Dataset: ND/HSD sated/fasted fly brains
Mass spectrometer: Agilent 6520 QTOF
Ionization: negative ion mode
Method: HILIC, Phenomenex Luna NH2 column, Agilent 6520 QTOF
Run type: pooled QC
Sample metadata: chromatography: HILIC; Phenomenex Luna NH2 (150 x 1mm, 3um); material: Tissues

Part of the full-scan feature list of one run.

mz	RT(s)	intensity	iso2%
476.293	389	1.2e3	-
553.049	389	8.5e2	-
541.232	389	7.9e2	-
394.293	390	2.2e3	-
481.317	390	1.9e3	-
232.052	390	1.1e3	-
935.524	390	1.1e3	54
640.303	390	1.1e3	-
436.297	390	1.0e3	-
373.207	390	9.9e2	-
449.089	390	9.5e2	-
509.255	390	9.0e2	-
783.217	390	7.2e2	-
637.441	390	7.2e2	-
508.268	391	2.3e3	-
697.462	391	2.0e3	-
467.304	391	1.5e3	-
558.307	391	1.1e3	-
343.259	391	1.0e3	-
861.465	391	9.1e2	-
471.045	391	8.6e2	-
801.191	391	7.3e2	-
771.237	391	7.2e2	-
615.458	392	2.9e3	-
651.232	392	2.8e3	-
555.438	392	1.5e3	-
779.460	392	1.5e3	-
815.237	392	1.4e3	-
217.008	392	1.2e3	-
374.016	392	1.0e3	-
313.054	392	8.0e2	-
537.212	392	7.6e2	-
777.462	392	7.4e2	-
767.486	393	2.8e3	-
829.253	393	2.6e3	-
324.221	393	2.3e3	-
360.223	393	2.0e3	-
590.272	393	2.0e3	-
851.507	393	1.6e3	-
911.256	393	1.4e3	-
